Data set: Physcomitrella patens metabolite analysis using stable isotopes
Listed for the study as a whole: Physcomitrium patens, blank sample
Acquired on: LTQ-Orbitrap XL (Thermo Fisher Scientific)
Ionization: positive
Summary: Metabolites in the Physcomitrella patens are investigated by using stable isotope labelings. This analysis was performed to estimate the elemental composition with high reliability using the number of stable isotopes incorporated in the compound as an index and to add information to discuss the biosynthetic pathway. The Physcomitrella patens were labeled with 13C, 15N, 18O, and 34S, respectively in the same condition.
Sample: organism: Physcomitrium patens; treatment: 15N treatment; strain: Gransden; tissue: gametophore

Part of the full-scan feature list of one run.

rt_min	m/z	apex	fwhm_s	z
20.76	653.282	4.5e5	16	1
20.76	281.164	3.8e5	8	-
20.76	657.270	2.6e5	27	1
20.76	468.161	2.2e5	10	-
20.76	429.176	2.1e5	11	-
20.76	470.155	2.1e5	10	-
20.76	439.145	1.9e5	8	-
20.76	672.268	1.5e5	13	-
20.76	769.300	1.5e5	11	1
20.79	307.175	1.1e6	9	1
20.79	673.265	9.6e5	11	1
20.79	145.122	5.7e5	9	-
20.79	324.202	2.7e5	9	-
20.79	352.233	2.4e5	8	-
20.83	395.173	4.1e5	11	1
20.83	389.144	3.9e5	12	1
20.83	424.181	2.6e5	10	-
20.83	129.127	2.5e5	9	-
20.83	352.201	1.5e5	10	-
20.83	407.155	1.4e5	21	-
20.85	439.196	6.0e5	8	1
20.85	353.199	5.4e5	9	1
20.85	492.244	5.2e5	8	-
20.85	289.218	3.2e5	11	-
20.85	191.143	3.0e5	8	1
20.85	274.238	2.8e5	8	-
20.85	350.207	2.0e5	9	-
20.85	421.186	1.8e5	8	1
20.85	771.315	1.7e5	8	1
20.88	520.211	3.0e5	13	-
20.88	289.214	2.1e5	8	-
20.88	995.419	1.5e5	6	-
20.88	520.333	1.5e5	11	-
20.91	411.092	5.7e5	11	1
20.91	353.181	1.9e5	9	-
20.91	173.117	1.8e5	8	-
20.91	577.447	1.6e5	8	1
20.91	397.113	1.4e5	10	-
20.93	333.150	9.2e5	8	1
20.93	332.153	5.9e5	8	1
20.96	231.050	9.5e5	10	1
20.96	357.154	8.8e5	9	1
20.96	625.244	7.5e5	9	1
20.96	305.123	7.1e5	10	1
20.96	645.260	6.4e5	9	1
20.96	785.344	5.2e5	7	1
20.96	662.287	4.3e5	7	-
20.96	339.144	4.3e5	9	1
20.96	431.132	4.0e5	10	1
20.96	341.157	3.9e5	10	1
20.96	715.302	3.7e5	9	1
20.96	621.256	3.7e5	10	1
20.96	833.261	3.4e5	32	1
20.96	127.039	3.0e5	12	-
20.96	287.113	2.6e5	10	-
20.96	571.187	2.4e5	9	-
20.96	619.218	2.3e5	9	1
20.96	235.133	2.3e5	9	-
20.96	732.329	2.2e5	9	-
20.96	321.133	1.7e5	9	-
20.96	822.303	1.6e5	7	-
20.96	553.177	1.6e5	8	-
20.96	469.205	1.5e5	9	-
20.96	802.371	1.4e5	7	-
20.98	411.200	4.0e5	10	1
20.98	291.170	2.0e5	9	-
20.98	913.376	1.4e5	12	1
21.02	376.223	3.5e5	15	-
21.05	307.175	9.8e5	9	1
21.05	145.122	5.2e5	7	-
21.05	263.126	4.9e5	11	1
21.05	378.217	2.9e5	14	-
21.05	352.233	2.8e5	7	-
21.05	377.220	2.8e5	17	-
21.05	207.063	2.0e5	11	-
21.05	324.202	1.7e5	7	-
21.08	669.284	3.2e5	7	1
21.08	462.192	2.8e5	12	-
21.08	667.261	2.6e5	25	1
21.08	494.179	1.7e5	12	2
21.08	672.252	1.4e5	26	-
21.13	360.129	1.0e6	12	1
21.13	469.173	7.1e5	8	1
21.13	497.114	2.9e5	8	1
21.13	627.223	1.8e5	8	1
21.13	477.169	1.8e5	14	-
21.13	145.050	1.6e5	25	-
21.16	147.102	3.2e5	8	-
21.16	361.126	2.4e5	12	1
21.16	702.224	2.3e5	8	1
21.16	326.181	1.6e5	8	-
21.16	773.282	1.4e5	18	1
21.19	387.145	4.0e5	11	2
21.19	404.155	3.2e5	9	-
21.19	525.231	3.0e5	10	1
21.19	643.245	2.5e5	10	1
21.19	468.161	2.4e5	9	-
21.19	309.154	2.1e5	8	-
21.19	660.271	1.5e5	10	-
21.22	397.129	6.3e5	9	1
21.22	351.108	4.5e5	9	1
21.22	389.139	3.2e5	12	2
21.22	470.155	2.7e5	9	-
21.22	425.108	2.2e5	11	1
21.22	460.145	1.7e5	9	1
21.25	281.164	4.6e5	11	1
21.25	395.163	2.8e5	11	1
21.28	655.254	1.1e6	10	1
21.28	651.266	5.5e5	11	1
21.28	411.158	5.0e5	10	1
21.28	613.244	3.3e5	8	1
21.28	536.343	2.6e5	10	-
21.28	445.171	2.4e5	10	1
21.28	654.257	2.4e5	11	-
21.28	609.256	1.6e5	8	-
21.28	485.174	1.5e5	8	2
21.28	487.168	1.5e5	10	2
21.31	412.218	5.5e5	6	-
21.31	671.249	3.9e5	27	-
21.31	531.189	1.9e5	16	1
21.31	405.116	1.6e5	8	-
21.35	275.076	1.1e6	9	1
21.35	385.184	5.1e5	9	-
21.35	367.160	1.5e5	8	-
21.35	639.258	1.5e5	22	-
21.35	455.191	1.4e5	8	-
21.40	289.330	2.6e5	10	-
21.40	290.245	2.2e5	14	-
21.40	188.604	2.1e5	15	-
21.40	578.093	1.9e5	16	-
21.40	622.259	1.7e5	20	-
21.42	289.186	7.6e5	7	1
21.42	289.265	7.1e5	7	-
21.42	289.268	5.8e5	12	-
21.42	289.261	5.7e5	10	-
21.42	289.280	4.7e5	12	3
21.42	289.299	4.2e5	7	-
21.42	289.177	3.9e5	9	3
21.42	289.169	3.5e5	12	3
21.42	188.632	3.4e5	14	-
21.42	573.459	3.4e5	10	-
21.42	289.316	3.4e5	7	-
21.42	289.283	3.3e5	14	3
21.42	188.628	3.3e5	14	-
21.42	188.624	3.1e5	14	-
21.42	288.241	3.0e5	14	-
21.42	188.636	3.0e5	15	-
21.42	188.640	2.8e5	14	-
21.42	188.620	2.8e5	14	-
21.42	289.145	2.7e5	11	-
21.42	289.308	2.7e5	9	-
21.42	188.616	2.7e5	15	-
21.42	289.354	2.5e5	9	-
21.42	188.612	2.3e5	17	-
21.42	287.217	2.2e5	14	-
21.42	287.252	2.2e5	12	-
21.42	289.122	2.2e5	7	3
21.42	188.649	2.2e5	18	-
21.42	289.155	2.2e5	15	3
21.42	188.608	2.0e5	15	-
21.42	188.652	2.0e5	15	-
21.42	289.333	2.0e5	12	-
21.42	198.264	2.0e5	12	-
21.42	289.097	1.9e5	10	3
21.42	289.804	1.8e5	7	-
21.42	287.248	1.7e5	12	-
21.42	288.246	1.7e5	7	-
21.42	288.218	1.6e5	15	-
21.42	288.212	1.6e5	10	-
21.42	289.441	1.6e5	12	-
21.42	578.372	1.4e5	11	-
21.42	188.597	1.4e5	14	-
21.42	188.601	1.4e5	14	-
21.42	288.202	1.4e5	10	-
21.45	479.158	9.2e5	9	1
21.45	574.455	4.5e5	10	-
21.45	862.675	4.2e5	9	-
21.45	861.679	3.7e5	7	-
21.45	198.268	3.6e5	15	-
21.45	289.798	2.9e5	14	-
21.45	188.646	2.2e5	15	-
21.45	578.292	2.1e5	13	-
21.45	288.657	2.0e5	12	-
21.45	290.208	1.8e5	9	-
21.45	578.406	1.4e5	15	-
21.45	578.113	1.4e5	12	-
21.48	289.250	1.0e6	10	1
21.48	289.198	9.2e5	14	1
21.48	289.253	8.8e5	12	1
21.48	289.201	7.3e5	12	1
21.48	235.180	6.8e5	34	-
21.48	289.195	5.8e5	10	-
21.48	409.170	5.7e5	8	1
21.48	288.226	4.1e5	11	-
21.48	426.197	3.7e5	9	-
21.48	309.191	2.8e5	9	-
21.48	188.643	2.5e5	14	-
21.48	578.129	2.5e5	16	-
21.48	288.243	2.0e5	12	-
21.48	578.216	2.0e5	14	-
